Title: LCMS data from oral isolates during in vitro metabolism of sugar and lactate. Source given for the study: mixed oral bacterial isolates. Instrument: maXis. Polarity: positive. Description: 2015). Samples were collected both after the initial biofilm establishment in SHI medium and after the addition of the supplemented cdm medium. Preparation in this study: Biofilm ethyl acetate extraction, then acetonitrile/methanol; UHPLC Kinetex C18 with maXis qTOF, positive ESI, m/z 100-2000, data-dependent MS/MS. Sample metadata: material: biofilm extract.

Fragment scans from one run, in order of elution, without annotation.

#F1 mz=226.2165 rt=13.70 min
97.100 : 923,
98.960 : 904,
100.958 : 923,
107.081 : 673,
128.142 : 865,
133.089 : 1000,
158.960 : 865,
159.098 : 1538,
161.972 : 750,
165.172 : 827,
166.153 : 712,
169.075 : 846,
175.142 : 1135,
184.204 : 1270,
208.165 : 1635,
210.120 : 1096,
224.198 : 961,
226.216 : 10000

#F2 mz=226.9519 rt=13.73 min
97.104 : 9317,
99.972 : 5384,
111.116 : 3675,
121.115 : 3333,
128.142 : 4358,
128.961 : 3162,
142.163 : 3759,
143.953 : 2821,
144.967 : 4358,
145.954 : 3333,
184.106 : 3417,
184.208 : 10000,
185.210 : 3504,
198.113 : 3504,
225.126 : 5300,
225.207 : 3588

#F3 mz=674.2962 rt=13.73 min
136.114 : 709,
150.130 : 1675,
152.132 : 673,
156.138 : 1528,
163.122 : 978,
174.109 : 721,
210.094 : 1699,
225.081 : 1039,
241.982 : 782,
243.072 : 1161,
250.123 : 1382,
259.104 : 1223,
274.214 : 697,
282.094 : 5527,
284.086 : 709,
314.066 : 4500,
315.071 : 953,
316.059 : 1553,
318.013 : 685,
325.179 : 709,
334.169 : 819,
336.929 : 685,
347.048 : 758,
356.091 : 697,
461.330 : 734,
502.350 : 685,
524.851 : 892,
528.399 : 685,
605.394 : 1064,
606.414 : 1504,
607.406 : 1149,
613.515 : 721,
617.566 : 966,
671.504 : 856,
672.631 : 1455,
674.291 : 10000

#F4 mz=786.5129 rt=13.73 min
122.099 : 338,
138.066 : 401,
146.982 : 463,
158.962 : 305,
184.073 : 1616,
214.093 : 300,
217.104 : 696,
238.152 : 305,
273.147 : 305,
282.146 : 534,
294.183 : 353,
300.160 : 963,
318.163 : 625,
319.170 : 410,
328.155 : 582,
346.163 : 2308,
347.162 : 477,
364.182 : 710,
389.325 : 310,
428.138 : 320,
442.226 : 539,
531.297 : 348,
554.345 : 443,
614.357 : 348,
615.371 : 501,
666.469 : 582,
667.474 : 381,
674.397 : 434,
675.401 : 439,
680.548 : 486,
705.510 : 381,
726.486 : 1068,
727.500 : 515,
783.251 : 429,
784.562 : 539,
786.511 : 10000

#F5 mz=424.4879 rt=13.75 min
150.138 : 1154,
151.115 : 1324,
159.116 : 812,
160.134 : 1538,
161.135 : 961,
173.209 : 897,
177.161 : 1089,
183.926 : 833,
184.891 : 2222,
200.237 : 961,
211.160 : 1132,
217.103 : 1367,
218.914 : 1025,
219.928 : 833,
226.951 : 748,
235.140 : 1089,
236.053 : 598,
237.051 : 897,
252.177 : 961,
270.310 : 705,
270.984 : 513,
287.963 : 790,
289.143 : 1025,
317.215 : 1089,
321.265 : 555,
324.186 : 812,
338.253 : 1218,
353.318 : 876,
354.895 : 1004,
381.309 : 790,
406.346 : 1175,
422.294 : 897,
422.334 : 1025,
422.390 : 833,
424.484 : 10000

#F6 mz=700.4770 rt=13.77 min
134.097 : 327,
137.114 : 283,
150.126 : 615,
151.157 : 283,
158.968 : 274,
184.073 : 473,
185.075 : 314,
212.138 : 283,
219.143 : 526,
228.141 : 513,
229.145 : 292,
246.151 : 416,
256.133 : 504,
257.137 : 381,
274.144 : 850,
276.155 : 319,
284.113 : 323,
285.100 : 314,
292.156 : 544,
302.137 : 606,
304.156 : 292,
320.147 : 2646,
321.150 : 624,
416.204 : 651,
472.269 : 628,
528.328 : 1544,
529.332 : 416,
584.392 : 783,
588.357 : 787,
640.456 : 1610,
641.450 : 739,
642.448 : 464,
696.835 : 349,
698.336 : 345,
698.562 : 451,
700.475 : 10000

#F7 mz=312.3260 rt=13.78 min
158.965 : 715,
226.942 : 881,
274.079 : 789,
309.969 : 605,
310.143 : 826,
310.317 : 1156,
312.326 : 10000

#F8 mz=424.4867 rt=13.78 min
111.080 : 986,
136.121 : 986,
150.123 : 986,
157.101 : 1006,
207.093 : 862,
214.245 : 657,
216.184 : 862,
218.919 : 965,
222.019 : 1171,
228.242 : 1232,
229.244 : 1129,
239.105 : 1027,
241.196 : 1068,
242.199 : 883,
243.204 : 842,
244.173 : 1212,
270.274 : 945,
281.229 : 945,
293.236 : 801,
313.832 : 637,
339.246 : 883,
355.953 : 1088,
382.328 : 616,
383.820 : 657,
391.319 : 1068,
406.354 : 739,
408.419 : 903,
422.196 : 924,
422.337 : 555,
422.396 : 739,
424.484 : 10000

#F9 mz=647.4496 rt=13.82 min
130.155 : 349,
150.127 : 885,
173.081 : 729,
173.120 : 318,
208.097 : 349,
217.115 : 312,
229.199 : 343,
244.110 : 380,
244.947 : 318,
265.067 : 393,
282.281 : 374,
284.270 : 312,
311.072 : 355,
385.224 : 312,
405.182 : 436,
412.221 : 331,
413.211 : 368,
413.243 : 318,
423.196 : 842,
441.157 : 418,
479.872 : 312,
517.326 : 567,
519.362 : 592,
535.323 : 1677,
536.324 : 536,
537.323 : 343,
542.352 : 374,
579.000 : 349,
644.421 : 312,
644.617 : 324,
645.191 : 349,
645.447 : 305,
645.513 : 455,
645.540 : 368,
647.449 : 10000

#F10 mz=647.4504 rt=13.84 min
113.067 : 335,
134.099 : 348,
135.851 : 335,
150.127 : 1733,
173.070 : 387,
190.145 : 380,
214.061 : 393,
217.103 : 464,
218.990 : 399,
270.941 : 367,
293.211 : 419,
302.177 : 432,
332.211 : 341,
335.229 : 380,
343.227 : 354,
344.238 : 393,
345.199 : 387,
350.290 : 380,
382.134 : 419,
382.242 : 387,
423.198 : 1276,
438.665 : 354,
472.247 : 361,
517.323 : 496,
535.322 : 1637,
536.319 : 599,
538.166 : 354,
586.456 : 387,
588.546 : 561,
602.422 : 354,
605.423 : 361,
612.475 : 367,
645.252 : 341,
645.450 : 728,
645.530 : 1121,
647.448 : 10000

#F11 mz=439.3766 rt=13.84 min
145.099 : 448,
147.110 : 560,
156.095 : 240,
157.101 : 224,
159.110 : 520,
179.086 : 416,
213.009 : 440,
216.140 : 352,
217.106 : 320,
259.244 : 392,
273.220 : 328,
282.281 : 360,
310.846 : 424,
311.284 : 336,
369.258 : 296,
391.327 : 400,
401.018 : 288,
412.155 : 216,
418.263 : 256,
420.353 : 248,
423.364 : 288,
436.355 : 312,
436.388 : 496,
437.145 : 520,
437.236 : 1000,
437.287 : 288,
437.364 : 712,
439.376 : 10000

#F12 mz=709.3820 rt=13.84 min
122.094 : 1744,
136.058 : 1499,
136.114 : 1608,
150.127 : 10000,
151.135 : 1553,
164.145 : 1307,
173.077 : 2644,
192.907 : 1553,
200.947 : 1417,
224.106 : 1771,
226.957 : 1335,
282.321 : 1389,
297.091 : 1499,
361.198 : 1281,
368.337 : 1281,
371.874 : 1335,
425.445 : 1281,
448.292 : 1417,
472.892 : 1471,
491.256 : 1499,
495.255 : 1635,
519.321 : 1471,
564.549 : 1935,
635.451 : 1417,
639.501 : 1471,
643.534 : 1989,
651.398 : 1716,
664.468 : 1553,
671.627 : 1499,
705.480 : 2915,
706.221 : 1335,
706.400 : 1798,
706.465 : 1553,
706.710 : 1362,
707.469 : 4414,
707.604 : 1935

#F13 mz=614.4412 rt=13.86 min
123.070 : 148,
135.050 : 148,
135.099 : 182,
136.113 : 718,
136.988 : 145,
150.128 : 635,
151.131 : 355,
167.992 : 184,
173.079 : 288,
174.080 : 226,
282.279 : 386,
283.283 : 274,
284.284 : 199,
300.285 : 531,
307.277 : 176,
310.313 : 486,
312.314 : 171,
355.172 : 168,
390.187 : 797,
391.192 : 168,
428.235 : 176,
429.283 : 182,
463.341 : 148,
479.955 : 159,
502.312 : 2007,
503.320 : 800,
504.325 : 366,
566.553 : 769,
567.550 : 551,
570.550 : 157,
600.760 : 157,
611.450 : 361,
612.272 : 182,
612.540 : 238,
612.629 : 162,
614.438 : 10000

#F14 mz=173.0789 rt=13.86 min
72.007 : 511,
107.968 : 537,
132.085 : 343,
133.075 : 440,
134.092 : 528,
135.106 : 502,
137.095 : 519,
158.095 : 326,
160.073 : 598,
161.118 : 334,
173.078 : 10000

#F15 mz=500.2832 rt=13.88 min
117.067 : 345,
137.135 : 262,
147.026 : 253,
186.080 : 296,
215.254 : 267,
226.954 : 413,
228.266 : 291,
233.127 : 243,
253.205 : 243,
289.143 : 287,
294.959 : 253,
309.153 : 296,
310.310 : 1161,
310.355 : 267,
311.303 : 597,
339.143 : 262,
362.924 : 491,
388.831 : 335,
418.284 : 296,
439.358 : 258,
452.497 : 301,
454.414 : 258,
456.232 : 350,
459.323 : 301,
461.270 : 321,
461.338 : 1443,
462.339 : 743,
462.384 : 306,
463.357 : 398,
484.478 : 272,
496.578 : 301,
497.480 : 398,
497.579 : 398,
498.410 : 316,
498.493 : 695,
500.281 : 10000

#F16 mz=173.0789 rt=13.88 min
135.101 : 358,
144.082 : 422,
146.086 : 413,
147.091 : 579,
160.099 : 358,
171.092 : 496,
173.078 : 10000

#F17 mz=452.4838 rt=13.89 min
100.072 : 383,
102.093 : 456,
116.107 : 410,
147.117 : 557,
167.994 : 493,
189.158 : 274,
216.929 : 977,
228.231 : 1104,
254.298 : 410,
256.270 : 538,
257.265 : 456,
268.219 : 520,
293.000 : 310,
300.992 : 383,
303.680 : 328,
315.194 : 374,
322.218 : 255,
343.117 : 502,
379.303 : 265,
381.295 : 410,
383.298 : 429,
385.358 : 374,
387.365 : 410,
407.289 : 475,
420.353 : 338,
432.282 : 730,
449.375 : 511,
450.207 : 274,
450.321 : 538,
450.663 : 246,
450.761 : 328,
452.482 : 10000

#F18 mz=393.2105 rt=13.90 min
134.093 : 1000,
135.824 : 534,
158.959 : 1224,
167.994 : 1328,
173.123 : 880,
226.951 : 552,
252.173 : 603,
254.981 : 517,
281.229 : 707,
296.239 : 690,
310.256 : 897,
322.250 : 690,
323.262 : 707,
324.053 : 465,
326.257 : 414,
347.191 : 724,
368.088 : 483,
390.363 : 448,
391.209 : 742,
393.208 : 10000

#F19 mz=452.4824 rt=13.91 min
135.122 : 531,
158.156 : 541,
158.962 : 560,
198.181 : 386,
200.198 : 1652,
212.225 : 531,
215.164 : 628,
228.232 : 2097,
229.236 : 377,
238.254 : 706,
242.292 : 396,
256.256 : 1411,
257.268 : 386,
261.136 : 648,
282.304 : 357,
315.760 : 319,
365.295 : 386,
381.341 : 531,
382.305 : 483,
387.142 : 348,
393.255 : 357,
405.300 : 415,
408.946 : 724,
411.348 : 435,
412.358 : 367,
425.375 : 406,
432.353 : 328,
444.349 : 483,
449.351 : 357,
449.401 : 570,
450.313 : 454,
450.370 : 1256,
450.385 : 696,
450.470 : 454,
450.947 : 328,
452.482 : 10000

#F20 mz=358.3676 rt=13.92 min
198.224 : 1591,
199.218 : 875,
210.126 : 477,
210.218 : 954,
222.031 : 855,
228.230 : 2585,
229.248 : 1411,
232.256 : 1312,
242.844 : 497,
244.219 : 914,
246.245 : 2563,
276.265 : 914,
283.288 : 716,
311.148 : 895,
316.004 : 934,
317.243 : 974,
355.382 : 1193,
356.250 : 756,
356.323 : 914,
358.367 : 10000

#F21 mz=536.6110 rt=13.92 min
150.131 : 959,
169.122 : 702,
174.070 : 856,
217.147 : 976,
241.082 : 908,
247.205 : 753,
252.271 : 976,
254.276 : 753,
266.186 : 976,
284.298 : 1130,
284.331 : 1301,
325.287 : 753,
334.308 : 873,
338.337 : 873,
368.104 : 736,
378.304 : 942,
398.362 : 770,
417.360 : 925,
492.502 : 891,
492.546 : 1267,
493.363 : 788,
493.438 : 719,
495.146 : 908,
495.350 : 805,
496.272 : 2106,
496.307 : 719,
497.375 : 1593,
499.385 : 1027,
519.381 : 873,
520.540 : 736,
533.386 : 1576,
533.489 : 753,
534.393 : 993,
534.500 : 2449,
536.608 : 10000

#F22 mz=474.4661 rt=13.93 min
116.051 : 400,
121.010 : 426,
129.063 : 460,
129.985 : 434,
143.116 : 503,
150.126 : 554,
160.114 : 536,
167.992 : 451,
170.200 : 426,
172.115 : 928,
194.120 : 409,
200.953 : 486,
268.210 : 486,
283.178 : 451,
288.159 : 434,
306.210 : 528,
310.310 : 10000,
311.313 : 1610,
318.226 : 460,
331.352 : 511,
336.928 : 417,
405.332 : 477,
418.364 : 562,
431.325 : 835,
433.371 : 1057,
471.102 : 503,
471.324 : 588,
472.104 : 724,
472.393 : 758,
472.485 : 792,
474.464 : 3586

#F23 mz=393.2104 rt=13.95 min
135.103 : 629,
158.963 : 490,
163.147 : 461,
222.188 : 671,
226.966 : 685,
252.157 : 643,
257.929 : 420,
263.097 : 532,
278.289 : 434,
322.250 : 671,
325.987 : 699,
354.973 : 602,
391.183 : 783,
391.232 : 615,
391.279 : 406,
391.328 : 657,
393.209 : 10000

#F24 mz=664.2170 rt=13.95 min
150.127 : 3904,
152.193 : 1229,
156.136 : 1445,
157.146 : 2145,
161.107 : 1326,
186.126 : 1470,
214.114 : 1277,
217.103 : 1542,
262.943 : 1398,
278.133 : 1252,
284.287 : 1422,
300.280 : 1494,
303.122 : 1205,
310.119 : 2603,
311.291 : 1229,
313.127 : 1301,
317.278 : 1445,
320.281 : 1373,
342.095 : 3037,
361.228 : 1252,
431.256 : 1349,
449.333 : 1445,
466.534 : 1349,
549.345 : 1229,
552.351 : 1398,
597.453 : 1326,
605.470 : 1638,
625.417 : 2820,
643.635 : 1252,
660.642 : 1542,
661.653 : 2361,
662.442 : 2385,
662.500 : 1711,
662.538 : 1229,
662.642 : 2603,
664.212 : 10000

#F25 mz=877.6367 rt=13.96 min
136.110 : 1522,
150.129 : 1678,
158.964 : 825,
175.957 : 839,
187.078 : 839,
216.918 : 953,
217.101 : 2063,
218.107 : 740,
265.959 : 1323,
283.254 : 839,
284.915 : 782,
287.082 : 853,
287.173 : 754,
288.095 : 839,
316.149 : 853,
353.190 : 811,
507.341 : 782,
587.334 : 839,
588.540 : 995,
589.521 : 825,
594.586 : 740,
704.444 : 768,
708.316 : 754,
713.692 : 782,
763.471 : 782,
809.518 : 754,
810.577 : 768,
814.577 : 768,
847.095 : 953,
873.573 : 1294,
873.667 : 825,
874.591 : 882,
875.439 : 1081,
875.589 : 3669,
875.675 : 811,
877.635 : 10000

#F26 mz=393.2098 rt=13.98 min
123.942 : 950,
134.101 : 1356,
140.106 : 1008,
148.118 : 833,
158.964 : 2500,
226.954 : 1202,
245.222 : 833,
265.966 : 717,
277.162 : 504,
323.251 : 659,
332.193 : 911,
347.180 : 620,
350.034 : 543,
352.085 : 504,
353.217 : 795,
391.189 : 1318,
391.221 : 775,
391.294 : 698,
393.209 : 10000

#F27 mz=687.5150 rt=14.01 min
116.053 : 2316,
123.088 : 1576,
125.057 : 1232,
136.111 : 2686,
150.126 : 10000,
151.127 : 1305,
165.154 : 1699,
172.113 : 1527,
173.118 : 1602,
196.110 : 1331,
222.096 : 1256,
246.148 : 1453,
257.227 : 1453,
271.014 : 1626,
318.304 : 1331,
342.155 : 1527,
362.349 : 1478,
412.928 : 1428,
420.219 : 1331,
548.497 : 1305,
548.828 : 1379,
561.540 : 1503,
571.402 : 1404,
576.986 : 1602,
577.378 : 1749,
617.188 : 1232,
617.440 : 1355,
619.526 : 6797,
620.531 : 6846,
621.531 : 2512,
624.587 : 1404,
628.438 : 1256,
645.515 : 1355,
683.620 : 1305,
685.441 : 5220,
685.537 : 4458

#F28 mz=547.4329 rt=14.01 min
90.971 : 2018,
118.051 : 2808,
122.096 : 2150,
136.107 : 3071,
150.126 : 4692,
172.121 : 2280,
217.103 : 2280,
226.226 : 2324,
228.871 : 2368,
248.251 : 2544,
256.267 : 2150,
261.135 : 2062,
282.281 : 3201,
283.287 : 2192,
308.303 : 2412,
351.312 : 2192,
373.184 : 3071,
432.886 : 2588,
435.329 : 2150,
443.288 : 2150,
505.414 : 2062,
507.233 : 2324,
507.376 : 2676,
507.435 : 2720,
508.036 : 2983,
508.540 : 2236,
514.349 : 2192,
525.312 : 2150,
543.822 : 2280,
544.493 : 2939,
544.571 : 3201,
545.355 : 3245,
545.393 : 5132,
545.489 : 5791,
545.546 : 2150,
547.427 : 10000

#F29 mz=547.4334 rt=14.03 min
135.099 : 1820,
147.115 : 1636,
150.128 : 2163,
152.090 : 1874,
172.116 : 1055,
173.078 : 1214,
180.073 : 1267,
210.189 : 1610,
226.955 : 1688,
243.076 : 1108,
245.128 : 1610,
250.164 : 1899,
282.287 : 1715,
296.335 : 1082,
299.181 : 1055,
480.330 : 1135,
481.425 : 1531,
506.194 : 1135,
508.563 : 2190,
513.325 : 1108,
528.372 : 1187,
530.459 : 1293,
543.530 : 1583,
544.375 : 1108,
544.421 : 1372,
544.479 : 1899,
544.546 : 2401,
545.211 : 1451,
545.308 : 1161,
545.378 : 3062,
545.487 : 3008,
545.555 : 1663,
545.596 : 1556,
547.435 : 10000

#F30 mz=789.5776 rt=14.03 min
150.129 : 3586,
151.131 : 751,
184.072 : 1873,
185.058 : 538,
205.090 : 762,
217.102 : 818,
221.184 : 583,
235.094 : 572,
236.102 : 628,
259.158 : 729,
283.275 : 616,
288.122 : 538,
402.228 : 695,
420.888 : 718,
481.142 : 673,
564.312 : 561,
583.429 : 572,
595.411 : 639,
616.377 : 549,
619.435 : 706,
621.542 : 1009,
626.408 : 549,
662.534 : 773,
677.405 : 1065,
710.392 : 616,
721.450 : 975,
722.480 : 583,
722.554 : 1009,
723.567 : 1536,
729.529 : 796,
730.608 : 706,
786.602 : 1199,
786.783 : 1020,
787.545 : 1401,
787.603 : 1222,
789.581 : 10000

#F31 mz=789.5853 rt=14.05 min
150.126 : 2063,
158.095 : 673,
159.118 : 639,
164.145 : 662,
172.113 : 1121,
184.076 : 1782,
188.114 : 718,
219.102 : 729,
228.236 : 616,
236.077 : 931,
244.132 : 773,
279.085 : 1670,
301.015 : 729,
347.053 : 583,
397.286 : 583,
409.207 : 628,
505.278 : 594,
520.351 : 594,
529.383 : 605,
558.333 : 628,
581.421 : 616,
617.395 : 1110,
618.377 : 605,
630.949 : 662,
675.454 : 807,
677.414 : 2007,
727.511 : 919,
729.524 : 807,
730.530 : 628,
785.503 : 1289,
786.522 : 695,
787.196 : 605,
787.384 : 841,
787.532 : 829,
787.583 : 785,
789.578 : 10000

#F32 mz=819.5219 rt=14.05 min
150.128 : 2744,
172.119 : 1240,
175.952 : 1025,
191.070 : 1091,
217.113 : 1025,
224.103 : 1025,
232.113 : 992,
249.107 : 992,
259.089 : 1603,
277.104 : 1306,
283.116 : 1190,
305.102 : 2297,
323.107 : 2380,
345.247 : 1157,
363.718 : 1008,
379.174 : 1058,
380.184 : 1058,
484.331 : 1256,
492.551 : 1174,
555.472 : 1091,
581.435 : 1124,
581.594 : 1074,
595.445 : 1041,
644.419 : 1967,
647.380 : 1587,
704.431 : 1025,
757.522 : 1074,
759.510 : 2859,
760.492 : 1124,
775.559 : 2133,
778.548 : 1107,
815.810 : 1537,
816.557 : 6763,
817.559 : 3621,
817.812 : 1388,
819.520 : 10000

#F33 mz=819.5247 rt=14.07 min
150.125 : 1042,
151.134 : 667,
158.964 : 1061,
184.079 : 714,
226.950 : 704,
231.101 : 676,
247.104 : 714,
259.097 : 2094,
260.098 : 826,
265.103 : 760,
277.104 : 798,
283.114 : 911,
287.095 : 986,
293.170 : 1230,
295.117 : 807,
301.223 : 638,
305.103 : 1146,
320.162 : 676,
323.114 : 2281,
324.112 : 854,
379.176 : 986,
492.556 : 723,
645.408 : 685,
649.383 : 723,
707.408 : 1212,
756.540 : 1455,
757.554 : 714,
759.499 : 751,
791.460 : 676,
792.547 : 845,
815.519 : 1963,
816.034 : 958,
816.556 : 2986,
817.447 : 714,
817.563 : 1587,
819.523 : 10000

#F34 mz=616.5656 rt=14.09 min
102.133 : 1327,
122.092 : 1096,
136.114 : 1135,
150.128 : 2269,
157.121 : 1038,
172.116 : 1481,
173.042 : 1077,
173.081 : 1115,
175.029 : 1077,
177.085 : 1307,
193.121 : 1366,
208.171 : 1096,
282.284 : 3076,
282.312 : 1827,
283.285 : 1481,
312.325 : 1750,
313.326 : 2250,
316.283 : 1192,
329.204 : 1173,
382.250 : 1173,
415.252 : 1981,
449.215 : 1058,
507.336 : 1173,
511.280 : 1366,
569.377 : 1096,
578.426 : 1115,
580.246 : 1327,
597.433 : 1115,
597.496 : 1173,
612.559 : 1077,
613.449 : 1538,
614.236 : 1230,
614.453 : 2922,
614.498 : 3730,
614.552 : 2942,
616.562 : 10000

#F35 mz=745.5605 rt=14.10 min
123.117 : 1093,
150.127 : 10000,
151.130 : 3030,
172.117 : 1299,
173.078 : 2391,
173.136 : 1031,
177.052 : 1113,
182.162 : 1134,
207.113 : 1155,
220.085 : 1257,
230.923 : 1113,
236.051 : 990,
308.080 : 1484,
385.025 : 1257,
435.299 : 1052,
447.235 : 1155,
455.110 : 1134,
463.290 : 1216,
525.370 : 1072,
560.055 : 1237,
560.795 : 1072,
567.469 : 1113,
607.545 : 1052,
618.503 : 1134,
620.517 : 2062,
633.449 : 1113,
674.607 : 1814,
676.627 : 1052,
679.536 : 1299,
705.623 : 1093,
709.369 : 1567,
743.313 : 1505,
743.353 : 1299,
743.560 : 1774,
743.631 : 1628,
745.556 : 9033

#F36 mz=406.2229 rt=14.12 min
109.101 : 745,
129.989 : 659,
133.096 : 562,
135.002 : 1404,
137.025 : 842,
138.125 : 598,
145.101 : 1355,
155.085 : 659,
161.001 : 793,
163.155 : 745,
166.987 : 720,
167.995 : 10000,
168.995 : 1135,
169.991 : 1868,
170.995 : 647,
177.166 : 647,
183.117 : 696,
193.104 : 549,
201.156 : 696,
242.193 : 732,
254.070 : 732,
264.180 : 696,
283.245 : 562,
297.261 : 623,
336.988 : 610,
349.275 : 647,
364.907 : 610,
365.801 : 684,
365.909 : 671,
365.942 : 623,
368.390 : 806,
373.150 : 598,
380.917 : 647,
404.231 : 745,
404.333 : 574,
406.222 : 7876

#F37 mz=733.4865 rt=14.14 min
136.108 : 314,
150.127 : 656,
158.964 : 821,
172.118 : 423,
184.066 : 346,
205.094 : 294,
207.101 : 370,
215.067 : 406,
217.086 : 768,
226.950 : 418,
233.079 : 737,
235.097 : 624,
251.089 : 310,
261.076 : 624,
279.085 : 1530,
280.089 : 587,
297.098 : 455,
305.168 : 406,
317.179 : 342,
467.181 : 403,
506.266 : 406,
561.340 : 1670,
562.347 : 475,
562.405 : 298,
591.568 : 314,
618.398 : 423,
621.362 : 776,
622.363 : 366,
673.462 : 1026,
674.465 : 728,
675.478 : 306,
689.508 : 346,
713.566 : 362,
730.524 : 1022,
731.531 : 894,
733.487 : 10000

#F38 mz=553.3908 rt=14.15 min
133.096 : 1274,
135.101 : 2175,
140.137 : 1340,
167.078 : 1296,
240.270 : 1296,
254.286 : 2351,
256.269 : 1384,
269.294 : 1274,
272.135 : 1318,
276.159 : 1362,
279.173 : 1318,
282.286 : 1340,
282.326 : 1274,
284.818 : 1340,
298.343 : 2659,
300.367 : 1318,
310.322 : 1450,
312.018 : 1230,
313.181 : 2505,
314.347 : 1362,
352.899 : 1187,
362.221 : 1428,
384.296 : 1208,
464.534 : 1472,
494.553 : 1274,
511.346 : 1362,
513.414 : 2549,
515.426 : 1692,
533.495 : 1340,
550.539 : 2175,
550.629 : 10000,
551.356 : 1758,
551.465 : 1296,
551.536 : 1802,
551.630 : 6704,
553.390 : 7671

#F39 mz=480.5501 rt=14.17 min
114.095 : 296,
115.056 : 372,
147.115 : 270,
186.175 : 306,
202.213 : 275,
212.135 : 331,
217.106 : 245,
227.215 : 235,
227.956 : 260,
228.233 : 275,
228.269 : 250,
230.253 : 265,
242.286 : 311,
256.264 : 270,
256.298 : 515,
257.299 : 296,
310.307 : 1025,
393.002 : 275,
395.060 : 235,
397.266 : 352,
417.018 : 301,
424.398 : 235,
441.136 : 275,
441.396 : 255,
442.315 : 326,
445.234 : 306,
455.425 : 286,
457.253 : 240,
477.325 : 265,
477.415 : 418,
477.525 : 245,
478.340 : 280,
478.380 : 433,
478.441 : 729,
478.502 : 245,
480.548 : 10000

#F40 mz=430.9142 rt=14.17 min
90.973 : 1157,
135.122 : 964,
150.129 : 1205,
151.029 : 1229,
151.130 : 1398,
158.964 : 3855,
160.976 : 1373,
167.993 : 1735,
172.114 : 819,
178.166 : 1180,
184.980 : 819,
195.100 : 988,
206.092 : 1542,
224.944 : 819,
226.952 : 10000,
227.884 : 699,
227.962 : 844,
294.945 : 1085,
298.328 : 1229,
306.189 : 892,
361.002 : 867,
365.984 : 1711,
366.197 : 651,
373.234 : 867,
384.378 : 1180,
385.049 : 1398,
389.302 : 1012,
391.354 : 747,
426.920 : 651,
428.328 : 1108,
428.409 : 1277,
429.254 : 1326,
429.317 : 1880,
429.358 : 651
